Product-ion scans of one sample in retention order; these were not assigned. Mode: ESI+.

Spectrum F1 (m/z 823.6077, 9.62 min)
ProductMz,height
184.0724,100
185.0845,30
313.2751,22
349.2708,34
452.5175,31
480.5208,22
482.5300,65
483.5306,45
487.4110,23
510.5609,23
567.3637,21
661.5403,71
663.5558,23
821.5806,24

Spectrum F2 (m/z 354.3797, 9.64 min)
ProductMz,height
97.0672,18
98.0994,15
109.1016,21
132.1502,24
135.1154,18
165.1522,16
166.1631,15
170.1516,16
175.0174,19
266.2853,18
284.2403,17
284.2950,100
285.2957,27
352.3674,18

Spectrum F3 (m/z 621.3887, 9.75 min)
ProductMz,height
108.0897,97
123.1193,85
226.9490,100
237.1154,72
252.0892,73
265.0856,72
272.1805,84
320.1914,75
334.2025,67
379.1667,70
379.2288,69
433.3497,70
465.2579,76
619.4240,78

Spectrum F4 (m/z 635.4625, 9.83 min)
ProductMz,height
200.9532,12
226.9510,100
227.9587,17
362.9283,17
419.4377,12
467.3565,12
475.3808,15
516.3550,13
521.3068,21
522.3067,13
569.4424,15
632.4332,13
632.4760,14
633.4312,72

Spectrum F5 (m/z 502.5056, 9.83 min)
ProductMz,height
123.0948,53
127.0747,50
153.0562,50
195.0997,52
268.1921,56
390.2716,90
399.3481,56
442.2357,62
445.3450,68
499.3462,57
499.4112,67
500.3575,51
500.5124,100
502.5011,59

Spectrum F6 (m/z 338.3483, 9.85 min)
ProductMz,height
107.0822,67
109.0976,52
111.0786,68
111.1235,67
120.0556,56
121.0690,59
134.0907,59
197.1234,53
219.1773,66
223.0943,66
250.1462,67
266.2922,64
296.3328,100
320.3942,64

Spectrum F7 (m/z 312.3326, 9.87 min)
ProductMz,height
98.0975,84
101.0607,81
105.0734,77
107.9654,75
112.1097,77
123.0839,89
135.1114,75
139.0776,65
165.1012,74
186.0935,74
268.2968,70
277.0320,100
279.8484,72
294.3148,68

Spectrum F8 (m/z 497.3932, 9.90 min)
ProductMz,height
90.9849,12
109.0653,35
125.0584,12
153.0573,22
158.9646,39
181.0502,100
216.1238,12
226.9496,44
433.2876,13
494.5662,53
495.2843,15
495.3383,16
495.5663,45
497.3936,24

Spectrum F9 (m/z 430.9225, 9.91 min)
ProductMz,height
141.0988,27
151.1517,22
158.9617,100
185.0525,25
187.0315,24
226.9507,40
227.0255,22
235.1489,27
259.1375,25
319.1799,23
361.2991,25
371.1447,23
429.2982,44
429.3619,30

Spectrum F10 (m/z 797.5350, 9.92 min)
ProductMz,height
175.1311,34
226.9518,74
269.2305,33
305.0968,34
322.1395,50
323.1095,45
362.1580,79
377.1857,38
397.2323,37
403.2767,49
466.5378,74
545.3047,51
553.3497,34
795.5379,100

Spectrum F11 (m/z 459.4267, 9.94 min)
ProductMz,height
156.0726,39
176.1065,39
213.1087,41
250.9874,39
251.1135,55
264.1303,44
291.2423,40
331.2688,50
373.2370,44
405.2286,50
415.3219,49
443.3543,45
457.3221,58
457.4004,100

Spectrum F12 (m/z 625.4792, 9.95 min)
ProductMz,height
151.0414,17
155.1069,17
163.0795,25
181.0501,66
207.0653,23
209.0842,32
226.9538,34
235.0610,23
253.0732,100
622.4202,22
622.4638,20
623.3990,28
623.4402,18
625.4753,22

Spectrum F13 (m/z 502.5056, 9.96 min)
ProductMz,height
158.9644,42
180.1118,33
193.0837,31
219.1269,31
226.9516,29
277.1309,34
378.0931,30
401.3098,34
415.3977,41
443.3033,31
443.3363,48
457.2694,33
477.4571,34
500.5201,100

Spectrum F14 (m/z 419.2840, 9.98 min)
ProductMz,height
113.0598,58
167.0707,60
173.1291,54
195.0996,65
218.9295,68
279.1324,60
281.1211,53
285.1936,66
289.2209,60
303.2755,55
321.1708,56
326.3492,54
417.2481,93
417.2945,100

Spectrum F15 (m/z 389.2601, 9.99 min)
ProductMz,height
115.0752,68
124.0863,71
178.9868,71
185.8873,71
221.1533,74
266.0717,71
273.1469,94
293.0694,72
317.1892,71
335.1748,72
370.3246,78
373.1182,71
387.1825,100
387.2360,86

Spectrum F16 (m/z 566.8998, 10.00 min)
ProductMz,height
152.0805,16
158.9644,31
185.1337,15
226.9530,100
282.3101,17
294.9396,15
299.3172,17
357.3189,16
380.2373,17
384.4169,15
505.3528,16
520.5831,34
564.3847,35
565.3878,19

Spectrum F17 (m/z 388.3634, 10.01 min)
ProductMz,height
107.0743,76
149.0229,100
150.9954,63
184.8931,71
185.1205,63
191.0820,69
207.1374,65
219.1013,67
291.1174,67
307.1887,64
318.2154,64
329.2401,63
335.1863,65
371.1875,71

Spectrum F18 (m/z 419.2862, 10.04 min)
ProductMz,height
169.0486,40
171.0638,36
191.1031,43
219.0949,36
226.9534,60
233.1210,39
269.8442,36
316.3034,36
320.2091,48
320.2518,48
417.2567,100
417.2917,67
417.2985,63
417.3572,71

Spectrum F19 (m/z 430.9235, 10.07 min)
ProductMz,height
137.0966,22
158.9627,100
169.0268,26
179.1119,20
184.8846,23
252.8767,22
293.1886,24
294.8745,20
307.2264,20
315.1895,24
316.2009,20
363.2651,21
385.3500,21
401.1964,20

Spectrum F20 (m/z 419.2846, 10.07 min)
ProductMz,height
126.1031,52
135.1137,74
143.1036,57
176.0406,55
221.0526,69
247.1335,53
251.1263,73
275.1736,52
288.1597,52
347.1995,58
359.2514,75
363.1816,74
417.2452,100
417.3796,56

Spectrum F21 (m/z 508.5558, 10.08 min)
ProductMz,height
251.1299,22
254.2827,40
256.2633,41
258.2813,25
259.3173,22
284.2929,39
371.1652,26
469.3294,71
492.5473,39
505.2706,30
505.3327,36
506.3411,53
506.5232,24
506.5711,100

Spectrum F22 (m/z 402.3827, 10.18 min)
ProductMz,height
119.0863,23
123.0809,20
150.0920,100
151.0964,22
177.0880,21
183.1244,25
199.9983,23
245.1291,21
247.1212,23
263.1644,20
276.1632,25
292.1945,23
298.0995,21
319.1845,26

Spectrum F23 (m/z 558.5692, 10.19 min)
ProductMz,height
83.9466,35
138.8571,34
179.0774,35
216.9246,49
226.9473,100
336.2507,34
427.2314,35
433.3085,47
499.4615,41
501.2941,35
524.3422,37
555.4688,64
556.4810,45
556.7581,36

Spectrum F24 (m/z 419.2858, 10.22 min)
ProductMz,height
123.0597,39
158.9678,38
173.1373,43
193.0801,38
217.0435,41
261.1404,61
291.0838,37
303.1271,39
349.2347,44
362.7455,40
377.2314,40
401.2993,37
417.2018,45
417.2558,100

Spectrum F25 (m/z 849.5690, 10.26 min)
ProductMz,height
215.1450,10
226.9542,13
266.1759,12
328.2083,12
345.1966,10
466.5387,11
480.5558,13
487.3864,11
494.5663,100
495.5674,53
496.5681,20
847.5436,15
847.5946,12
849.5660,25

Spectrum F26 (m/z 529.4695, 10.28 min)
ProductMz,height
101.0588,7
105.0021,7
198.2178,7
226.9487,8
263.1247,7
284.2978,6
352.3610,13
398.3625,15
399.3600,12
432.3935,6
527.3599,6
527.4075,8
527.4454,17
529.4615,100

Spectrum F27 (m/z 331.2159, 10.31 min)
ProductMz,height
109.1040,94
123.0819,77
165.1295,94
182.0917,66
187.1541,85
197.1013,64
225.1284,81
229.0966,66
268.2645,60
274.1347,100
275.1209,91
275.1704,98
329.1936,72
329.2510,87

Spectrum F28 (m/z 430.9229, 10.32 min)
ProductMz,height
133.1059,15
149.1037,17
158.9633,80
165.0929,34
205.1242,22
207.1424,14
226.9529,100
227.9564,18
263.1573,14
275.1235,14
289.2178,19
429.2706,16
429.3180,59
429.3768,30

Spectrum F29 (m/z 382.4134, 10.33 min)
ProductMz,height
151.1539,23
156.1695,23
158.1531,100
159.1572,25
162.0920,26
172.1747,31
195.1053,31
197.0422,24
220.0650,23
233.2357,24
250.8895,25
251.1210,24
315.2135,28
317.2134,27

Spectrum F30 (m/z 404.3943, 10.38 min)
ProductMz,height
126.0985,39
154.0675,44
161.1331,49
191.0676,39
200.8659,42
249.0802,38
257.1800,37
335.2801,39
341.9383,42
345.2467,44
348.1847,42
390.2371,40
402.4066,100
404.3893,46

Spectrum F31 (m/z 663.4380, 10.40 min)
ProductMz,height
133.0832,80
158.9668,60
197.9768,64
207.1771,58
226.9460,97
281.1384,58
322.7215,59
379.2791,62
525.2994,58
593.3342,73
617.9333,63
660.4329,94
661.4706,100
661.5521,99

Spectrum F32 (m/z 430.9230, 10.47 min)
ProductMz,height
90.9792,62
123.0440,20
132.9843,20
158.9646,100
226.9491,30
261.1272,24
263.1251,21
279.1525,24
307.1806,23
319.2123,21
363.2721,20
371.2859,23
395.1591,20
429.2633,60

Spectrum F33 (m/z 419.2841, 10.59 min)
ProductMz,height
93.0698,49
109.1060,54
123.0420,49
207.1426,52
266.9553,56
305.2049,71
332.3348,55
353.1211,52
357.2471,69
371.2415,81
375.1852,50
375.3240,56
417.2424,100
417.2929,81

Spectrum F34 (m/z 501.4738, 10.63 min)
ProductMz,height
123.0429,24
158.9653,100
162.9422,22
177.1011,23
226.9494,81
281.1317,24
307.1930,24
467.3228,25
483.3866,29
488.2209,23
498.3169,24
498.5847,66
499.3784,26
499.4413,56

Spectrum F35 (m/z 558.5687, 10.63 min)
ProductMz,height
123.1171,52
137.0587,50
162.0542,50
196.0798,51
226.9541,79
275.2031,52
341.1624,53
500.4073,58
501.4590,68
502.4619,69
524.3326,51
555.3792,100
555.4647,82
555.8657,84

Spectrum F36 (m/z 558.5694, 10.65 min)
ProductMz,height
167.0326,39
197.1096,39
213.1090,39
218.9197,46
226.9510,100
243.9432,40
263.1320,41
305.2482,42
412.6993,61
500.3764,48
527.3223,41
555.4739,47
556.3840,44
556.4778,84

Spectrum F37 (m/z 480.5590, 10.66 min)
ProductMz,height
153.0959,60
175.1414,97
200.1081,58
236.0960,54
254.2821,75
267.1555,62
277.0753,60
291.1984,54
293.1307,55
318.2890,58
413.2777,54
434.3282,57
464.5165,100
478.3082,69

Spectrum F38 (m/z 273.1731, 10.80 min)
ProductMz,height
121.0955,78
125.0945,64
137.0985,86
173.1342,52
177.1191,100
185.1222,68
216.0675,66
262.2537,12

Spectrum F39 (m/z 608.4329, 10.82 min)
ProductMz,height
123.0794,30
215.1340,32
236.1322,31
239.1280,34
254.2846,29
282.3123,41
284.2957,100
321.2424,29
396.4169,29
417.2475,38
555.5975,31
605.3834,62
605.4719,38
606.3996,40

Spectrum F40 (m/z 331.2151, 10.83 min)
ProductMz,height
173.0742,60
221.0640,81
223.2504,81
227.1511,62
240.2668,100
252.7624,60
259.1209,64
272.2359,67
273.1726,78
277.1708,48
311.2228,62
329.1944,79

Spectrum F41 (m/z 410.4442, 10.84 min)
ProductMz,height
125.0970,16
140.1428,17
156.1383,12
158.1534,100
159.1535,25
172.1931,12
186.2238,12
228.2295,12
251.1514,12
281.2083,14
301.1378,12
320.3408,13
326.8641,13
329.1747,12

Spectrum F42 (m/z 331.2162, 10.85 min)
ProductMz,height
109.0976,52
240.1837,83
243.0423,59
244.0922,24
264.8521,61
273.1630,67
297.1858,100
329.1928,100

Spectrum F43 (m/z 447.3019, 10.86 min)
ProductMz,height
123.0353,29
146.0975,23
175.0990,32
193.0810,26
193.1062,24
217.0815,37
219.1037,28
223.0900,30
293.1824,29
363.3066,24
379.1820,28
403.3170,27
445.2406,54
445.3603,100

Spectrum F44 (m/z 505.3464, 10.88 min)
ProductMz,height
179.0635,28
193.0872,42
251.1219,34
263.1926,36
277.1374,32
284.2941,37
419.3557,36
446.3782,32
458.2737,40
502.3567,30
502.4622,41
503.3135,92
503.3742,67
503.4082,100

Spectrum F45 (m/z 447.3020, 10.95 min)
ProductMz,height
107.9655,26
188.9824,43
259.0345,31
266.1784,30
275.1302,28
277.1364,28
278.1526,27
307.1842,28
373.3252,32
411.7409,29
445.2384,34
445.2845,58
445.3267,100
445.3682,87

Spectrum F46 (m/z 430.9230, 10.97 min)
ProductMz,height
99.0441,23
125.0237,44
125.0602,25
158.9655,100
159.9783,26
215.0776,23
226.9522,42
253.2029,22
277.1416,32
279.1498,23
371.1793,22
375.3272,23
429.2631,43
429.3032,45

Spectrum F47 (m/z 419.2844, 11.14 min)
ProductMz,height
108.0421,53
111.0438,47
140.1028,65
153.0589,50
194.0894,50
263.1233,58
265.1342,52
331.2328,50
350.2025,54
361.2431,52
371.2451,50
417.2422,55
417.2953,100
417.3820,49

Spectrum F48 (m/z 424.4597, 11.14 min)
ProductMz,height
137.1013,36
163.1111,36
167.1123,36
172.1703,100
219.1001,34
219.1863,42
263.1545,36
275.2097,34
280.1681,36
365.2137,36
366.2414,34
391.1934,39
421.3031,44
422.2485,39

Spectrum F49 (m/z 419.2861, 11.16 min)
ProductMz,height
121.0695,41
123.0413,95
125.0191,35
209.0856,65
265.0885,35
305.2200,42
349.1898,40
350.1612,37
359.2586,34
361.2733,36
362.2511,34
417.2488,82
417.2895,100
417.3253,49

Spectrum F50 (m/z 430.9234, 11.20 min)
ProductMz,height
90.9775,18
147.1604,18
156.0751,18
158.9644,100
226.9499,38
233.0839,19
275.1583,18
365.1844,24
373.2356,27
377.3626,17
407.2705,18
429.2178,21
429.3010,29
429.3309,25

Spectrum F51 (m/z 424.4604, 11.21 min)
ProductMz,height
114.0908,37
123.0441,40
130.1218,38
146.9769,36
153.0514,36
163.1505,36
167.1199,39
172.1680,100
200.1987,60
228.2303,72
239.0900,38
253.1389,41
256.2680,54
284.2917,53

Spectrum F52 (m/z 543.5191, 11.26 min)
ProductMz,height
137.0984,33
235.1369,33
251.1772,33
263.1291,48
275.1574,31
313.2777,31
359.1727,31
508.2928,35
529.3907,49
540.3504,45
541.3129,46
541.4171,36
541.4913,69
543.5125,100

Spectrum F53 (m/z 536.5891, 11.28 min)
ProductMz,height
181.0858,46
197.0845,49
213.1816,48
226.9463,46
270.3160,100
282.3176,79
286.3315,47
301.2105,72
377.2315,66
430.3387,46
495.2674,59
504.2259,47
533.5548,52
534.5887,87

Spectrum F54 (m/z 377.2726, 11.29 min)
ProductMz,height
106.9485,29
123.0430,34
123.0928,35
158.9553,31
205.1167,31
225.0864,42
245.0698,34
261.1405,35
289.1337,28
316.2859,31
317.2394,34
375.1392,29
375.2305,100
375.2553,60

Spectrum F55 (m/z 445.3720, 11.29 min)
ProductMz,height
130.1605,42
197.0733,46
248.1672,44
277.1117,43
304.1538,42
309.1657,46
357.1345,47
360.2783,42
375.2766,44
378.2256,51
385.1391,54
389.1885,45
443.2787,93
443.3436,100

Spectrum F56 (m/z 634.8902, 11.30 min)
ProductMz,height
123.0773,9
135.1136,10
158.9655,27
195.0937,10
226.9527,100
283.3183,10
297.0658,11
321.2035,9
324.3000,11
361.2723,11
362.9269,19
631.5522,10
633.3032,11
633.3788,14

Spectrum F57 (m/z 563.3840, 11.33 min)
ProductMz,height
123.1180,11
158.9653,38
221.9233,11
226.9495,100
232.9078,12
282.3160,12
284.2882,16
389.2668,11
480.3239,11
501.4258,11
560.4744,14
561.3591,32
561.4075,12
561.4539,19

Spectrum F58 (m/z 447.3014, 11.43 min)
ProductMz,height
67.0967,32
178.9835,36
193.0921,34
223.1016,38
247.1799,42
252.7590,32
333.1946,34
357.2390,32
377.2151,40
401.2553,34
445.2578,66
445.2704,70
445.3237,100
445.3690,39

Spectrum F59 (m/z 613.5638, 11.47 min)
ProductMz,height
136.1147,14
177.0849,16
300.0694,15
329.1707,16
347.1824,18
355.0671,19
485.3191,15
517.4228,15
543.5167,18
556.1980,15
577.3967,15
582.3787,17
611.5338,100
611.6303,17

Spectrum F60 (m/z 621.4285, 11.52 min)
ProductMz,height
123.0421,19
155.1095,29
216.9229,24
221.1089,25
226.9482,42
258.2987,20
263.1279,19
285.2986,18
319.2983,18
617.5447,19
618.4755,20
619.3925,67
619.4863,23
621.4213,100

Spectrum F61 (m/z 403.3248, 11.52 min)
ProductMz,height
123.0433,44
129.9812,53
132.1024,45
235.1306,47
253.1396,45
261.1085,45
261.1408,43
266.9913,45
275.1274,43
307.1219,46
315.1826,72
401.2247,71
401.2974,100
403.3273,47

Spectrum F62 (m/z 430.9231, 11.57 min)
ProductMz,height
135.0488,13
158.9658,35
226.9502,100
268.2314,10
293.1303,11
293.2360,11
343.1428,10
361.1662,14
363.2192,12
375.3277,12
428.2804,11
429.2512,43
429.2874,23
429.3138,24

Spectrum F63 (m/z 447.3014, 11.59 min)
ProductMz,height
183.0622,32
209.0374,34
229.1143,38
291.2320,34
345.0035,39
345.1477,37
391.2364,45
392.2409,34
403.2736,55
431.2512,33
445.2753,90
445.3112,39
445.3354,100
445.3667,58

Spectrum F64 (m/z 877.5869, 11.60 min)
ProductMz,height
125.1326,5
142.0056,6
197.9346,5
211.1289,7
212.1169,12
213.1078,23
215.0900,9
215.1257,100
216.1291,12
216.9257,5
217.1057,22
218.1086,8
218.2132,10
593.4911,5

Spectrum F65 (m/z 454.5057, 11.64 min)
ProductMz,height
98.1053,57
170.0191,57
205.0509,59
226.2491,100
227.2522,56
233.1506,57
254.0932,59
254.2852,97
305.2130,56
327.1374,62
333.2058,61
333.2313,59
364.2098,56
387.1684,54

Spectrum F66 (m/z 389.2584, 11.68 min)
ProductMz,height
149.0218,96
183.8301,48
188.9876,44
193.0808,44
219.8315,48
242.1551,47
275.1892,44
287.1428,76
289.1429,52
298.8240,48
301.1785,56
371.2095,47
387.1964,60
387.2323,100

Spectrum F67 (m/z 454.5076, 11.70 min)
ProductMz,height
134.0721,24
193.1198,24
198.2164,39
217.0490,24
226.2513,66
230.2472,35
231.2506,27
254.2866,100
255.2883,35
256.2508,39
282.3245,24
436.4857,88
437.4855,60
452.5009,31

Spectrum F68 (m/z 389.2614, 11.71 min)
ProductMz,height
106.9606,68
123.1169,59
150.0913,60
161.0799,65
195.1080,72
236.1169,60
253.0630,71
253.1422,88
271.0517,60
319.1518,65
329.2466,100
331.1737,84
348.2567,79
387.2348,97

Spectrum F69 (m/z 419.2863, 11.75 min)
ProductMz,height
141.0915,37
147.1120,40
153.0612,41
173.0219,43
221.0849,60
262.1962,43
305.1366,61
318.2104,41
359.1794,38
360.9885,38
373.2201,40
401.3116,39
417.2522,100
417.2986,68

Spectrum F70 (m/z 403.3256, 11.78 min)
ProductMz,height
138.1262,37
198.9982,36
216.1032,38
237.1122,68
261.1050,38
262.1996,39
274.1376,39
315.1929,40
331.2022,65
345.2313,57
401.2198,49
401.2467,44
401.2924,40
403.3214,100

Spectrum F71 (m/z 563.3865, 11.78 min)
ProductMz,height
158.9641,35
211.0956,16
226.9525,100
289.1877,16
324.3574,16
437.3528,17
445.3725,18
493.2957,26
560.4160,18
561.3240,32
561.3800,22
561.4509,26
561.5313,25
561.5864,27

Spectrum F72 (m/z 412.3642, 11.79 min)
ProductMz,height
77.9716,45
109.0706,50
109.0998,46
123.0928,39
123.1215,50
127.1130,48
137.1315,41
151.1491,50
177.0296,41
195.1068,42
208.9426,38
301.1793,50
358.1581,39
410.4337,100

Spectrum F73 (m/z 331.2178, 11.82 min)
ProductMz,height
107.0821,83
177.0849,100
181.0854,64
184.9627,53
191.0674,47
208.1145,77
221.1172,75
240.2605,66
263.1282,85
272.1012,43
305.6928,66
308.7627,74
329.1996,70
329.3946,60

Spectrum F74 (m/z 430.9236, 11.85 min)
ProductMz,height
158.9647,100
197.1374,11
198.1195,11
223.0900,11
226.9525,13
279.1594,11
346.1098,13
391.2562,11
428.8821,11
429.1732,16
429.2610,17
429.2704,17
429.3127,18
429.3297,13

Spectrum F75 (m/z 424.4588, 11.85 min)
ProductMz,height
124.0884,45
165.0806,39
172.1719,100
181.0905,43
184.1140,40
193.0813,46
200.2092,42
216.1382,43
241.9203,45
275.1733,42
354.2364,41
363.1776,42
405.2527,40
422.3494,49

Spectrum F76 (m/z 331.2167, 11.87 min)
ProductMz,height
113.0601,58
120.0863,73
123.0863,87
134.1070,79
184.1115,69
184.1439,66
217.0818,68
229.1026,64
240.1779,66
245.1509,73
263.1676,77
273.1502,71
283.1646,100
329.1860,81

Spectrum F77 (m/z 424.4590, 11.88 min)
ProductMz,height
121.0654,21
137.0991,13
140.0441,11
164.0800,11
172.1695,30
173.1761,12
186.1887,11
247.2120,11
266.2829,11
279.1332,13
357.1443,11
422.2275,17
422.2802,10
424.4547,100

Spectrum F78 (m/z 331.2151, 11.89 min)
ProductMz,height
91.0571,15
151.1101,14
170.0972,15
177.0297,17
184.1141,17
193.0815,15
197.0761,13
234.1275,13
237.1583,16
243.1914,11
275.1504,15
299.1656,11
329.1894,11
331.2104,100

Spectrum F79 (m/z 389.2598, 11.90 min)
ProductMz,height
166.0822,89
169.0838,60
193.0856,85
196.1356,65
211.0366,57
217.1256,60
219.2188,62
278.1378,62
290.8147,59
303.2451,72
342.2663,55
370.2594,56
387.2077,66
387.2416,100

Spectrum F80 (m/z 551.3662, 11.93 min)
ProductMz,height
123.0419,93
254.2853,84
256.2586,66
263.1543,46
268.2972,98
282.3161,91
309.1723,56
383.1803,48
417.1827,67
465.5385,81
492.5461,64
507.5676,51
549.3589,100
549.3959,80

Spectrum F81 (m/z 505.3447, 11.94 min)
ProductMz,height
207.0938,40
233.1203,38
371.1547,31
375.2607,27
417.3326,25
437.2567,25
443.2829,30
445.3470,25
502.3931,33
502.4589,29
503.2859,51
503.3365,80
503.3737,100
503.4021,37

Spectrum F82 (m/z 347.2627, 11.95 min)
ProductMz,height
108.0379,78
109.0556,98
113.0578,90
121.0673,78
129.0953,80
140.9757,76
148.1180,92
175.0700,86
213.1058,98
235.1394,92
249.1053,90
261.1820,80
287.2007,92
331.1890,100

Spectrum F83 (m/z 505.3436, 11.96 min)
ProductMz,height
177.0878,13
235.1029,13
253.2407,14
280.1114,14
281.2617,14
291.1201,14
333.1989,14
437.2309,17
485.3909,23
502.3960,20
503.3210,23
503.3716,26
503.4074,29
505.3362,100

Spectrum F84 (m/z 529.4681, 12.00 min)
ProductMz,height
101.0586,21
167.0838,21
198.9944,22
226.9502,20
298.1850,20
449.3925,20
513.8663,25
526.3138,32
526.5358,22
526.6144,45
527.3116,33
527.3477,26
527.3975,26
529.4626,100

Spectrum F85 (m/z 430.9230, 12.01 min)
ProductMz,height
121.0675,14
123.0398,15
158.9617,100
165.0552,18
172.1149,15
226.9526,42
229.0542,17
251.1273,14
316.1584,14
345.2922,16
359.2175,17
361.2120,16
428.2952,16
429.3314,22

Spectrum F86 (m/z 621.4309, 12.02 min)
ProductMz,height
123.0398,23
149.0983,23
216.9197,28
220.1805,26
263.1416,23
284.2992,29
307.1567,29
349.2014,23
520.5785,25
618.4557,29
619.3679,23
619.4115,70
619.4781,23
621.4230,100

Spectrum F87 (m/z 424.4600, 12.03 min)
ProductMz,height
123.0429,20
172.1691,63
173.1722,25
181.0857,21
183.1916,19
193.0877,25
200.2006,100
203.1489,25
209.1239,22
228.2317,46
256.2634,36
301.1068,22
305.1577,26
385.2796,20

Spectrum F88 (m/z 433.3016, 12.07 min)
ProductMz,height
90.9772,66
123.1200,56
158.9619,100
166.9191,42
226.9573,66
249.1823,66
272.2688,43
277.1761,42
291.1911,43
361.2077,70
430.4349,59
431.2649,86
431.3435,90
431.4490,46

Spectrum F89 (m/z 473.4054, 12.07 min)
ProductMz,height
110.1060,17
158.9676,26
172.1151,36
195.1303,19
204.1569,19
277.1479,17
313.1711,19
352.8066,18
361.2379,18
417.2801,20
458.3646,21
469.0577,19
471.0969,27
473.4004,100

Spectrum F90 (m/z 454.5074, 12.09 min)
ProductMz,height
123.0639,53
123.1125,45
145.1031,53
147.0781,46
191.0675,55
208.0629,48
217.2690,45
223.0660,47
254.2861,64
267.1306,46
275.9131,56
305.1051,48
436.4803,100
452.4818,61

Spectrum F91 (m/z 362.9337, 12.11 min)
ProductMz,height
90.9739,17
98.9788,12
121.0698,14
148.9066,13
158.9653,100
191.1066,13
226.9540,33
264.1503,14
303.1565,19
304.9288,13
307.2199,16
361.1623,16
361.2272,43
361.2664,67

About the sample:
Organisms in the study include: Acropora, Porites
Acquired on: maXis
Study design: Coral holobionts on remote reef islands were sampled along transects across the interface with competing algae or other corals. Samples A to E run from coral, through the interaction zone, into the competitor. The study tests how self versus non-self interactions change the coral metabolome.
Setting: Starbuck island
Extract: 70% methanol
Transect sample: D
Material: coral or algae tissue disc
Method: maXis qTOF positive mode
Data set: Southern Line Islands Coral Interactions metabolome
